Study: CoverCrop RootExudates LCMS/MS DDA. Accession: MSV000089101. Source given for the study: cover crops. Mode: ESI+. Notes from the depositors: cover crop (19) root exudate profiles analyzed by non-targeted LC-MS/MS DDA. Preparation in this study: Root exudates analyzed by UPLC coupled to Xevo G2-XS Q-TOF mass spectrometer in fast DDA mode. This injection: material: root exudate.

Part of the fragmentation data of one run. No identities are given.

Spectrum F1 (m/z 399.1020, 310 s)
{"masses": [87.044, 99.013, 114.095, 121.030, 149.024, 149.033, 157.048, 167.032, 167.041, 189.054, 207.067, 208.072, 265.105, 265.117],
 "heights": [8, 9, 13, 9, 47, 22, 10, 12, 10, 7, 100, 6, 9, 8]}

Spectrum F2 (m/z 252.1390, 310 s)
{"masses": [111.082, 119.083, 121.030, 147.081, 149.017, 149.052, 149.097, 152.067, 152.083, 163.115, 170.097, 176.111, 189.077, 209.122],
 "heights": [14, 10, 11, 7, 8, 9, 9, 14, 7, 8, 100, 6, 6, 7]}

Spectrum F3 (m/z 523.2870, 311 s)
{"masses": [109.071, 112.108, 134.067, 210.174, 229.063, 230.167, 249.138, 281.096, 344.202, 407.168, 419.743, 442.151, 503.233, 505.298],
 "heights": [63, 64, 79, 79, 58, 100, 59, 58, 58, 65, 65, 86, 66, 75]}

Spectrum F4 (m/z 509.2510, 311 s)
{"masses": [149.024, 153.026, 167.046, 207.061, 210.107, 213.165, 241.049, 335.026, 399.195, 412.113, 432.096, 462.280, 491.265, 492.268],
 "heights": [96, 69, 49, 77, 61, 45, 47, 100, 64, 45, 82, 53, 64, 78]}

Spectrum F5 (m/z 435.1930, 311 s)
{"masses": [112.113, 114.093, 149.024, 197.081, 207.061, 207.077, 208.069, 252.201, 265.112, 295.097, 305.120, 323.898, 354.145, 435.191],
 "heights": [47, 46, 65, 22, 66, 41, 29, 28, 66, 24, 26, 22, 32, 100]}

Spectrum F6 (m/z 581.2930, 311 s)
{"masses": [83.090, 104.115, 177.126, 219.066, 225.072, 299.096, 305.115, 309.126, 396.801, 432.739, 471.361, 518.408, 548.442, 573.427],
 "heights": [47, 54, 45, 48, 44, 53, 69, 68, 41, 100, 43, 41, 49, 55]}

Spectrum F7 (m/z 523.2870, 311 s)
{"masses": [114.092, 149.021, 166.059, 179.117, 207.057, 244.063, 265.121, 321.070, 341.238, 364.146, 405.204, 492.365, 505.194, 505.240],
 "heights": [100, 63, 52, 78, 72, 53, 82, 59, 48, 70, 63, 48, 95, 64]}

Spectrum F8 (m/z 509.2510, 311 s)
{"masses": [100.112, 125.099, 210.156, 217.172, 297.120, 304.092, 318.236, 359.778, 366.217, 424.764, 439.700, 465.246, 474.680, 509.250],
 "heights": [15, 15, 22, 27, 19, 15, 15, 17, 15, 22, 18, 19, 18, 100]}

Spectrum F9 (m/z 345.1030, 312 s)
{"masses": [139.077, 201.118, 216.144, 245.092, 246.152, 249.153, 251.078, 273.166, 273.189, 279.121, 305.090, 305.102, 305.146, 327.255],
 "heights": [18, 13, 12, 14, 26, 14, 16, 77, 14, 12, 26, 100, 22, 33]}

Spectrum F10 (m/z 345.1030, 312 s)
{"masses": [136.080, 137.033, 149.022, 213.111, 255.155, 264.158, 273.171, 279.122, 282.154, 288.134, 299.182, 305.100, 305.116, 305.126],
 "heights": [10, 15, 14, 10, 19, 13, 100, 10, 12, 17, 14, 69, 36, 21]}

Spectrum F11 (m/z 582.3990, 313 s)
{"masses": [207.072, 268.712, 275.217, 305.095, 358.281, 397.291, 403.258, 436.158, 453.831, 453.857, 460.354, 510.393, 510.873, 529.300],
 "heights": [62, 63, 73, 47, 49, 56, 50, 49, 51, 78, 83, 67, 47, 100]}

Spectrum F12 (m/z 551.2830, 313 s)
{"masses": [114.090, 134.122, 171.012, 207.065, 226.103, 265.111, 270.115, 291.966, 305.102, 311.126, 324.707, 495.156, 506.217, 533.238],
 "heights": [15, 17, 24, 27, 13, 34, 28, 13, 100, 19, 11, 16, 13, 15]}

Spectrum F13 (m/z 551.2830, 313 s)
{"masses": [171.007, 171.016, 172.015, 207.064, 214.117, 229.058, 265.111, 270.104, 270.116, 305.103, 315.233, 327.183, 331.748, 430.111],
 "heights": [10, 11, 4, 5, 6, 6, 8, 8, 12, 100, 9, 7, 5, 5]}

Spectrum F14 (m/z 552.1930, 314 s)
{"masses": [171.004, 171.011, 185.046, 270.110, 271.109, 289.138, 305.101, 305.133, 306.101, 306.112, 311.121, 392.132],
 "heights": [10, 6, 2, 21, 2, 4, 100, 4, 7, 6, 17, 3]}

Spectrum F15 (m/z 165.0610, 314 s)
{"masses": [79.056, 91.050, 91.057, 94.084, 104.060, 105.065, 107.051, 115.051, 124.084, 124.094, 130.029, 132.050, 136.023, 147.089],
 "heights": [100, 95, 39, 65, 42, 59, 54, 65, 59, 52, 45, 59, 49, 46]}

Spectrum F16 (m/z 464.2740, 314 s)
{"masses": [123.085, 149.025, 157.052, 193.054, 215.053, 229.045, 232.089, 237.074, 245.166, 251.095, 255.083, 317.115, 330.176, 447.197],
 "heights": [43, 38, 65, 42, 45, 100, 39, 61, 36, 56, 76, 47, 42, 49]}

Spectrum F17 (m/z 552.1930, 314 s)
{"masses": [171.006, 185.041, 185.049, 270.110, 270.132, 271.103, 289.138, 305.102, 305.132, 306.081, 306.105, 311.121, 471.246, 523.394],
 "heights": [14, 3, 4, 30, 4, 6, 18, 100, 4, 3, 21, 26, 4, 5]}

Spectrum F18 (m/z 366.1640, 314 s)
{"masses": [114.096, 120.080, 147.082, 147.091, 149.023, 163.073, 175.089, 191.097, 204.981, 220.138, 320.187, 325.141, 349.141, 366.160],
 "heights": [31, 49, 57, 61, 49, 38, 52, 54, 100, 43, 38, 56, 32, 49]}

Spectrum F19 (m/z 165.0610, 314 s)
{"masses": [67.053, 77.038, 78.051, 79.054, 91.055, 92.062, 103.053, 119.082, 120.087, 124.090, 132.063, 137.030, 138.044, 140.065],
 "heights": [24, 67, 20, 22, 100, 23, 34, 33, 19, 30, 19, 33, 17, 36]}

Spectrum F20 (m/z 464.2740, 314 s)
{"masses": [111.086, 114.092, 184.139, 193.049, 207.067, 222.150, 232.988, 237.080, 251.093, 265.112, 267.109, 383.168, 440.147, 464.272],
 "heights": [23, 26, 23, 23, 27, 19, 23, 38, 29, 36, 20, 25, 21, 100]}

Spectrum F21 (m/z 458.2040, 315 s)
{"masses": [101.026, 177.135, 208.075, 246.165, 296.146, 298.137, 299.185, 359.180, 374.104, 378.221, 399.110, 430.240, 440.201, 441.248],
 "heights": [49, 42, 38, 40, 84, 78, 46, 46, 41, 55, 100, 37, 76, 48]}

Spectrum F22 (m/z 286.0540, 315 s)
{"masses": [93.043, 130.037, 131.095, 160.007, 160.990, 167.999, 172.052, 172.063, 181.109, 187.087, 216.162, 242.085, 252.145, 269.170],
 "heights": [11, 4, 7, 9, 4, 6, 4, 10, 5, 100, 7, 15, 7, 38]}

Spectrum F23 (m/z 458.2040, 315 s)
{"masses": [99.008, 100.121, 156.148, 179.794, 206.046, 207.065, 207.073, 222.159, 234.084, 321.251, 376.111, 378.227, 379.225, 440.279],
 "heights": [33, 42, 44, 31, 88, 30, 37, 41, 34, 97, 31, 100, 31, 37]}

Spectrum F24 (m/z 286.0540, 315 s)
{"masses": [106.029, 123.056, 156.073, 160.008, 160.074, 160.991, 170.067, 172.064, 187.086, 187.097, 204.138, 242.074, 242.088, 269.168],
 "heights": [10, 10, 6, 13, 6, 9, 11, 18, 100, 31, 8, 6, 27, 66]}

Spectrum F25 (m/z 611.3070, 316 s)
{"masses": [133.084, 143.086, 271.130, 313.226, 354.276, 363.176, 364.173, 365.111, 365.154, 365.201, 453.339, 482.384, 522.300, 601.837],
 "heights": [56, 56, 44, 43, 81, 62, 50, 80, 66, 73, 50, 53, 63, 100]}

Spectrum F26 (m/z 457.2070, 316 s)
{"masses": [149.026, 149.034, 149.102, 157.054, 187.132, 207.064, 207.072, 265.105, 266.108, 296.143, 378.223, 378.244, 428.229, 428.732],
 "heights": [42, 21, 28, 49, 16, 35, 59, 30, 16, 29, 100, 17, 50, 40]}

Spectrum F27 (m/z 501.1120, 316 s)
{"masses": [114.096, 121.026, 207.064, 219.020, 219.029, 254.139, 255.148, 269.038, 277.066, 295.076, 326.285, 425.081, 429.250, 437.839],
 "heights": [13, 100, 7, 22, 41, 59, 10, 13, 14, 11, 14, 18, 14, 18]}

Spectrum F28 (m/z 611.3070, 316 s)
{"masses": [133.093, 134.057, 174.159, 198.148, 301.211, 347.189, 356.170, 363.181, 365.126, 386.186, 397.205, 508.227, 536.928, 594.258],
 "heights": [100, 57, 89, 73, 57, 57, 75, 58, 81, 62, 62, 58, 61, 70]}

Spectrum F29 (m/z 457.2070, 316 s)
{"masses": [149.023, 157.051, 192.162, 207.067, 251.064, 265.116, 270.161, 330.718, 359.728, 378.223, 417.389, 421.140, 422.264, 439.228],
 "heights": [100, 67, 26, 31, 26, 25, 18, 21, 19, 33, 21, 19, 25, 22]}

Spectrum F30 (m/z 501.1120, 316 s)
{"masses": [121.024, 149.024, 207.068, 219.025, 220.028, 254.134, 254.144, 265.106, 269.042, 277.066, 318.232, 425.083, 481.286, 483.256],
 "heights": [100, 13, 14, 90, 9, 22, 12, 14, 22, 8, 8, 32, 13, 7]}

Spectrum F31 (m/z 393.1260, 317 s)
{"masses": [83.092, 114.093, 215.053, 219.100, 220.960, 245.141, 253.093, 273.098, 289.104, 289.132, 311.092, 335.115, 347.180, 376.243],
 "heights": [8, 11, 100, 15, 12, 8, 8, 66, 44, 12, 7, 22, 8, 9]}

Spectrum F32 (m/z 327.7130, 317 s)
{"masses": [85.063, 114.092, 148.120, 155.130, 161.069, 170.154, 182.034, 184.171, 196.170, 204.983, 227.177, 246.085, 247.150, 282.176],
 "heights": [8, 100, 18, 10, 10, 15, 8, 12, 16, 9, 14, 8, 10, 8]}

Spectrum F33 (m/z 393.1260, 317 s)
{"masses": [215.053, 215.065, 219.099, 231.097, 245.084, 245.133, 273.096, 289.104, 289.123, 317.110, 333.166, 335.110, 347.177, 352.139],
 "heights": [88, 18, 15, 13, 9, 20, 100, 52, 9, 14, 10, 29, 17, 9]}

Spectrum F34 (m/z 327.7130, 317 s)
{"masses": [114.094, 162.129, 170.158, 183.089, 184.170, 196.168, 204.978, 227.180, 232.127, 239.131, 246.111, 282.159, 282.171, 310.126],
 "heights": [100, 9, 11, 14, 16, 17, 11, 10, 9, 9, 12, 11, 9, 10]}

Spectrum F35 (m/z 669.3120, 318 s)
{"masses": [168.067, 217.088, 265.102, 439.118, 445.257, 512.261, 521.253, 521.276, 522.274, 579.026, 584.215, 596.822, 651.416, 652.458],
 "heights": [37, 35, 43, 32, 31, 32, 39, 100, 41, 47, 61, 44, 42, 35]}

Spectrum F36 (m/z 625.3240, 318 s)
{"masses": [206.071, 250.095, 280.159, 349.153, 376.130, 378.309, 388.120, 401.115, 442.281, 448.499, 506.214, 580.420, 584.833, 607.339],
 "heights": [77, 66, 61, 82, 82, 91, 95, 100, 70, 61, 95, 71, 86, 68]}

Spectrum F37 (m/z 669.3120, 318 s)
{"masses": [187.989, 255.052, 273.163, 374.001, 445.725, 453.746, 497.210, 528.863, 610.231, 611.327, 611.827, 624.290, 629.217, 652.081],
 "heights": [52, 44, 81, 44, 62, 54, 48, 48, 63, 47, 100, 46, 51, 73]}

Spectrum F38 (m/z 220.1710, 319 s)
{"masses": [77.038, 91.055, 93.068, 105.073, 106.084, 110.098, 121.100, 121.108, 135.027, 138.130, 143.086, 155.087, 165.037, 173.093],
 "heights": [20, 50, 84, 17, 15, 44, 36, 15, 19, 100, 16, 15, 25, 15]}

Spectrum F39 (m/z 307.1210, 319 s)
{"masses": [94.072, 97.077, 107.046, 123.079, 136.073, 136.084, 149.024, 179.125, 204.137, 208.130, 247.166, 261.141, 280.112, 290.208],
 "heights": [11, 15, 11, 10, 13, 15, 100, 17, 10, 14, 10, 9, 9, 12]}

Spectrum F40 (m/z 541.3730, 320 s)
{"masses": [114.093, 207.068, 210.154, 228.151, 228.170, 241.153, 340.264, 341.244, 357.297, 393.301, 411.291, 435.865, 523.393, 524.405],
 "heights": [100, 41, 62, 20, 42, 40, 31, 31, 41, 19, 28, 20, 52, 20]}

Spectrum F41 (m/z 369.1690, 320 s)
{"masses": [101.058, 113.119, 147.106, 149.023, 149.077, 149.095, 159.114, 178.098, 237.068, 251.178, 275.204, 278.122, 351.161, 369.166],
 "heights": [47, 50, 55, 59, 78, 50, 46, 67, 52, 51, 67, 53, 79, 100]}

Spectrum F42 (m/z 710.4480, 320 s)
{"masses": [89.062, 133.090, 147.107, 177.116, 279.192, 363.701, 364.341, 440.116, 514.225, 646.355, 651.233, 668.849, 677.362, 693.432],
 "heights": [68, 98, 61, 61, 48, 51, 62, 63, 51, 54, 100, 50, 51, 56]}

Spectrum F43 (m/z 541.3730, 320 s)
{"masses": [113.107, 114.093, 207.065, 210.149, 241.164, 266.207, 284.221, 301.252, 340.272, 393.267, 411.282, 445.235, 523.393, 524.392],
 "heights": [15, 100, 25, 26, 38, 14, 13, 21, 13, 14, 25, 16, 30, 16]}

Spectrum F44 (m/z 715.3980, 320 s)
{"masses": [266.251, 284.260, 374.178, 417.053, 449.302, 449.321, 467.313, 541.902, 565.220, 657.335, 671.268, 706.478, 707.472, 715.409],
 "heights": [4, 3, 4, 4, 5, 7, 7, 4, 3, 3, 7, 4, 3, 100]}

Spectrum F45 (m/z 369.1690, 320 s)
{"masses": [112.116, 124.115, 148.133, 168.142, 180.138, 229.177, 249.059, 253.242, 288.163, 324.168, 328.191, 351.220, 352.267, 369.173],
 "heights": [100, 54, 31, 32, 36, 33, 36, 32, 45, 36, 34, 38, 36, 56]}

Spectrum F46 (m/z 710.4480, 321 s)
{"masses": [133.088, 201.140, 304.158, 325.186, 375.158, 556.330, 557.614, 568.121, 578.185, 599.698, 630.480, 671.779, 679.183, 693.225],
 "heights": [72, 47, 51, 98, 42, 42, 43, 73, 41, 42, 100, 45, 47, 54]}

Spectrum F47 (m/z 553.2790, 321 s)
{"masses": [112.122, 149.025, 171.120, 207.070, 240.080, 265.120, 300.119, 307.264, 321.709, 354.239, 472.867, 492.283, 536.292, 537.293],
 "heights": [70, 68, 47, 100, 48, 48, 47, 54, 60, 43, 76, 49, 79, 46]}

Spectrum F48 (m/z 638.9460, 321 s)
{"masses": [114.095, 454.332, 501.399, 509.879, 510.894, 561.444, 566.919, 567.428, 573.425, 608.187, 629.953, 630.448, 630.464, 630.952],
 "heights": [41, 43, 67, 46, 81, 42, 100, 65, 40, 47, 63, 58, 43, 88]}

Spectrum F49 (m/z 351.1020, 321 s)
{"masses": [112.115, 114.091, 148.127, 151.119, 156.105, 159.120, 178.172, 189.083, 233.071, 234.164, 254.162, 268.132, 269.129, 291.130],
 "heights": [44, 32, 61, 24, 27, 19, 30, 19, 19, 26, 23, 18, 100, 22]}

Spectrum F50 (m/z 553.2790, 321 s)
{"masses": [157.062, 207.068, 208.131, 231.147, 241.155, 255.105, 268.222, 297.267, 354.248, 433.343, 437.223, 496.265, 536.235, 536.322],
 "heights": [68, 100, 51, 61, 84, 80, 51, 54, 60, 80, 88, 52, 68, 86]}

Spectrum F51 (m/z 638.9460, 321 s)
{"masses": [228.166, 389.822, 454.345, 510.383, 517.359, 566.423, 566.917, 566.953, 567.433, 575.429, 629.968, 630.270, 630.455, 630.947],
 "heights": [54, 32, 33, 100, 40, 49, 67, 42, 37, 38, 75, 40, 50, 36]}

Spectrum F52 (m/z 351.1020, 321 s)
{"masses": [112.111, 114.094, 126.132, 188.115, 196.176, 213.204, 252.102, 254.130, 269.113, 269.132, 273.125, 305.176, 333.178, 334.243],
 "heights": [54, 48, 28, 31, 41, 37, 28, 42, 30, 100, 29, 26, 34, 41]}

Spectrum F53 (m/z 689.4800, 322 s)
{"masses": [286.222, 321.116, 398.231, 499.211, 538.213, 540.285, 553.964, 598.267, 633.075, 655.352, 655.848, 656.842, 673.337, 680.002],
 "heights": [49, 100, 73, 61, 50, 48, 56, 45, 49, 73, 47, 57, 68, 50]}

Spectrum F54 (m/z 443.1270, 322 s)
{"masses": [171.065, 229.069, 230.072, 269.104],
 "heights": [2, 100, 9, 11]}

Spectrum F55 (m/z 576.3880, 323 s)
{"masses": [208.150, 271.072, 289.149, 351.173, 399.191, 418.152, 421.111, 434.319, 494.363, 508.744, 517.294, 531.383, 537.052, 559.314],
 "heights": [56, 100, 57, 67, 43, 45, 45, 54, 45, 41, 52, 43, 68, 46]}

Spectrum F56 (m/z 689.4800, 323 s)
{"masses": [175.057, 341.203, 387.184, 435.181, 603.580, 625.339, 645.192, 646.327, 655.342, 655.860, 659.248, 667.960, 670.975, 681.005],
 "heights": [35, 41, 29, 46, 30, 29, 33, 39, 100, 57, 40, 53, 41, 60]}

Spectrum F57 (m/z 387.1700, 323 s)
{"masses": [119.089, 121.108, 131.079, 191.070, 198.066, 205.138, 277.144, 287.121, 288.159, 306.142, 306.174, 347.159, 358.223, 371.135],
 "heights": [68, 58, 44, 43, 69, 39, 38, 38, 100, 46, 39, 50, 40, 58]}

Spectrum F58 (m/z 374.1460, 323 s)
{"masses": [100.111, 132.079, 164.076, 209.168, 214.121, 246.083, 271.178, 274.180, 276.111, 292.094, 292.108, 292.150, 293.104, 313.202],
 "heights": [6, 7, 6, 7, 7, 7, 8, 6, 7, 100, 54, 7, 14, 24]}

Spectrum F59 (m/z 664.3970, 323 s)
{"masses": [87.052, 89.059, 115.037, 133.089, 288.172, 443.297, 449.057, 543.146, 601.076, 602.245, 606.337, 619.257, 656.444, 664.391],
 "heights": [25, 35, 27, 69, 28, 53, 25, 32, 27, 26, 26, 30, 38, 100]}

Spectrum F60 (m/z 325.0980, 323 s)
{"masses": [109.110, 126.130, 133.099, 137.095, 149.100, 149.139, 161.063, 168.983, 176.114, 177.065, 197.117, 204.101, 217.166, 277.160],
 "heights": [84, 65, 96, 94, 78, 57, 64, 81, 62, 56, 83, 90, 71, 100]}

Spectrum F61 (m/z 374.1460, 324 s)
{"masses": [114.090, 159.032, 160.037, 162.062, 174.059, 205.099, 205.120, 243.025, 250.126, 255.161, 292.098, 293.115, 295.143, 313.213],
 "heights": [10, 14, 10, 8, 12, 8, 7, 7, 11, 8, 100, 8, 8, 10]}

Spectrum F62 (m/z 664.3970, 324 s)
{"masses": [99.047, 99.080, 133.085, 149.026, 174.133, 205.112, 342.131, 349.189, 540.958, 567.117, 576.179, 600.433, 635.251, 664.395],
 "heights": [66, 44, 100, 45, 63, 46, 57, 48, 79, 44, 39, 44, 59, 89]}

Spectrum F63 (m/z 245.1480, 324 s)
{"masses": [83.052, 91.052, 129.067, 135.054, 154.067, 154.992, 167.088, 170.109, 173.060, 173.095, 188.086, 202.080, 228.105, 236.164],
 "heights": [13, 13, 20, 42, 16, 15, 100, 20, 14, 26, 14, 29, 18, 13]}

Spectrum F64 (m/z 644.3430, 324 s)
{"masses": [98.102, 265.109, 341.091, 456.121, 468.308, 488.157, 497.214, 524.181, 539.388, 545.206, 586.171, 622.326, 628.165, 634.944],
 "heights": [72, 55, 61, 51, 57, 67, 55, 100, 91, 63, 67, 89, 67, 71]}

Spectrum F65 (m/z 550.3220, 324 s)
{"masses": [133.033, 149.025, 151.086, 207.073, 227.103, 301.143, 327.073, 389.210, 408.186, 411.289, 433.299, 436.307, 452.997, 505.344],
 "heights": [59, 89, 49, 100, 59, 49, 50, 59, 66, 51, 57, 86, 74, 49]}

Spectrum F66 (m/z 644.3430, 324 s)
{"masses": [99.043, 149.024, 207.074, 359.096, 429.202, 461.531, 489.188, 497.228, 519.773, 526.235, 532.173, 588.086, 627.217, 644.337],
 "heights": [21, 21, 42, 51, 24, 21, 25, 29, 23, 54, 24, 41, 21, 100]}

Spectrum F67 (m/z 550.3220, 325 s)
{"masses": [207.063, 210.154, 212.074, 248.161, 268.212, 374.114, 393.081, 436.315, 437.330, 443.184, 489.283, 528.844, 533.191, 533.229],
 "heights": [55, 52, 42, 40, 37, 46, 47, 100, 38, 42, 49, 79, 68, 41]}

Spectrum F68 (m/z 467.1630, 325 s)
{"masses": [175.018, 181.030, 187.155, 191.102, 196.172, 226.074, 242.112, 311.262, 379.217, 385.182, 389.820, 403.858, 411.088, 435.194],
 "heights": [63, 100, 60, 59, 99, 93, 59, 62, 74, 93, 64, 65, 100, 82]}

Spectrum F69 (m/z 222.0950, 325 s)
{"masses": [107.082, 107.088, 119.020, 121.101, 135.011, 140.962, 147.009, 159.107, 160.052, 193.089, 194.097, 207.108, 208.110, 219.155],
 "heights": [20, 27, 15, 13, 12, 31, 15, 20, 13, 16, 14, 100, 16, 14]}

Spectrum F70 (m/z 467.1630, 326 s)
{"masses": [114.089, 115.102, 141.102, 185.896, 190.127, 299.245, 322.145, 350.168, 363.273, 379.174, 386.149, 411.106, 443.354, 450.288],
 "heights": [55, 52, 42, 69, 77, 63, 58, 65, 45, 42, 52, 100, 47, 54]}

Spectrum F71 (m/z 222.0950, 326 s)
{"masses": [81.075, 97.969, 104.053, 106.074, 120.077, 129.073, 146.061, 149.123, 163.009, 178.095, 180.090, 181.072, 194.104, 207.104],
 "heights": [22, 14, 12, 11, 12, 20, 14, 11, 10, 10, 13, 13, 11, 100]}

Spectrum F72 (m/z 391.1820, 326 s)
{"masses": [83.088, 127.121, 149.024, 149.034, 180.070, 196.182, 207.065, 207.130, 229.047, 266.139, 275.158, 305.121, 310.211, 391.180],
 "heights": [24, 26, 44, 43, 24, 26, 29, 25, 80, 29, 28, 29, 27, 100]}

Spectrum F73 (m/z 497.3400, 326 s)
{"masses": [114.091, 115.080, 149.024, 151.066, 196.163, 207.064, 244.202, 268.210, 307.109, 322.245, 325.314, 333.274, 352.212, 479.026],
 "heights": [100, 70, 47, 37, 39, 83, 52, 76, 43, 47, 42, 45, 37, 49]}

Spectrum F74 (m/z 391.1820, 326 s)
{"masses": [114.088, 119.084, 135.087, 141.121, 149.023, 149.032, 196.176, 207.065, 229.047, 250.123, 291.185, 305.116, 310.138, 374.229],
 "heights": [66, 40, 42, 46, 100, 67, 57, 61, 76, 40, 77, 60, 52, 45]}

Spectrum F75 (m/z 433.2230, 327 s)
{"masses": [114.090, 114.098, 148.122, 149.021, 160.077, 168.066, 169.022, 191.122, 209.163, 236.999, 272.058, 277.104, 293.099, 415.271],
 "heights": [34, 100, 32, 36, 56, 21, 20, 19, 21, 33, 21, 19, 18, 20]}

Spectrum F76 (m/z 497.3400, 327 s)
{"masses": [114.094, 149.025, 173.078, 196.171, 207.064, 207.076, 213.201, 221.140, 225.084, 227.177, 324.763, 351.168, 447.318, 453.357],
 "heights": [68, 100, 53, 55, 55, 61, 36, 37, 70, 43, 80, 39, 58, 38]}

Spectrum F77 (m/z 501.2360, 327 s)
{"masses": [114.092, 149.024, 200.156, 207.069, 207.096, 219.030, 400.192, 408.165, 420.174, 425.087, 440.211, 472.254, 472.755, 473.263],
 "heights": [33, 49, 39, 32, 32, 44, 36, 32, 36, 33, 31, 100, 37, 42]}

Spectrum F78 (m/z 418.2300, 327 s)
{"masses": [97.027, 134.101, 149.033, 173.042, 207.071, 223.136, 231.141, 255.066, 260.161, 263.129, 297.197, 319.150, 319.165, 337.156],
 "heights": [40, 38, 46, 29, 71, 100, 39, 41, 39, 91, 39, 34, 68, 47]}

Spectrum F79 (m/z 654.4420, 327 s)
{"masses": [114.092, 265.113, 342.261, 397.310, 452.361, 478.357, 494.273, 527.420, 565.262, 614.325, 615.906, 636.469, 637.462, 638.470],
 "heights": [40, 37, 33, 35, 58, 47, 41, 43, 35, 51, 43, 100, 29, 56]}

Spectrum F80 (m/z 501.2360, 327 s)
{"masses": [114.091, 121.024, 156.143, 166.130, 189.151, 207.066, 219.022, 229.056, 265.107, 326.287, 328.239, 446.854, 458.279, 472.251],
 "heights": [98, 57, 49, 65, 68, 90, 100, 91, 49, 46, 45, 64, 46, 54]}

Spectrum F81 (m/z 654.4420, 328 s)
{"masses": [210.112, 234.162, 340.263, 346.740, 378.155, 410.304, 435.040, 482.215, 585.028, 636.477, 637.325, 637.358, 637.447, 637.475],
 "heights": [48, 42, 73, 100, 44, 46, 60, 43, 62, 69, 44, 43, 96, 62]}

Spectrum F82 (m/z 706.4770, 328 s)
{"masses": [89.059, 133.086, 177.111, 271.093, 415.249, 551.274, 577.930, 619.223, 633.492, 634.452, 677.361, 697.503, 698.007, 706.474],
 "heights": [22, 100, 29, 27, 19, 28, 18, 18, 22, 55, 46, 22, 17, 65]}

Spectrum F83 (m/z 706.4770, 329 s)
{"masses": [89.061, 131.072, 133.084, 133.096, 143.108, 177.113, 459.191, 477.141, 541.760, 634.955, 693.215, 697.500, 698.891, 698.963],
 "heights": [12, 17, 100, 34, 13, 61, 13, 11, 15, 15, 14, 14, 15, 11]}

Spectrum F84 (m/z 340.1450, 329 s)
{"masses": [123.122, 137.052, 137.063, 149.097, 179.088, 221.117, 221.130, 251.128, 258.148, 259.145, 276.056, 276.171, 293.176, 295.148],
 "heights": [11, 13, 11, 18, 12, 12, 29, 46, 12, 22, 10, 11, 100, 31]}

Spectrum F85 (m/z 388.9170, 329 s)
{"masses": [114.089, 114.095, 148.124, 157.049, 163.112, 182.153, 196.174, 202.088, 209.165, 215.091, 245.209, 251.105, 257.138, 326.283],
 "heights": [57, 100, 50, 81, 48, 54, 72, 43, 44, 99, 39, 54, 49, 62]}

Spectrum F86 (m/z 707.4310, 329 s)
{"masses": [89.058, 99.083, 121.090, 133.086, 177.111, 177.120, 219.130, 405.111, 446.129, 528.369, 547.627, 567.363, 641.939, 691.421],
 "heights": [29, 30, 27, 100, 42, 49, 21, 23, 23, 21, 18, 27, 21, 20]}

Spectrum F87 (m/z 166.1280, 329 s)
{"masses": [77.044, 79.053, 80.020, 80.054, 81.072, 84.959, 97.101, 105.074, 107.092, 108.080, 124.092, 132.082, 139.053, 151.050],
 "heights": [12, 10, 6, 6, 7, 100, 8, 11, 6, 11, 12, 9, 9, 6]}

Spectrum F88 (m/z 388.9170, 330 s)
{"masses": [100.114, 114.096, 129.056, 132.084, 149.022, 157.055, 162.124, 196.171, 209.111, 277.191, 286.275, 289.212, 317.186, 331.218],
 "heights": [51, 49, 48, 47, 45, 47, 60, 53, 72, 100, 46, 42, 44, 73]}

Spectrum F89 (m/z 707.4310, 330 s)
{"masses": [89.060, 99.088, 133.088, 133.100, 309.190, 407.988, 425.286, 503.324, 573.217, 628.116, 643.999, 670.808, 697.976, 698.496],
 "heights": [23, 28, 100, 21, 33, 18, 27, 19, 19, 21, 25, 20, 18, 53]}

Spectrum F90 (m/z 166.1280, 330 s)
{"masses": [69.070, 80.053, 83.049, 84.961, 84.966, 91.056, 120.080, 121.097, 126.044, 138.079, 139.058, 139.073, 140.072, 152.071],
 "heights": [5, 7, 5, 100, 34, 14, 5, 7, 5, 9, 7, 5, 12, 15]}

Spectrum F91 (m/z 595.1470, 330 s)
{"masses": [87.052, 134.053, 140.066, 179.031, 207.064, 229.049, 244.214, 312.132, 381.108, 403.088, 435.058, 479.156, 502.264, 530.390],
 "heights": [57, 47, 67, 53, 63, 100, 74, 56, 53, 52, 51, 54, 56, 58]}
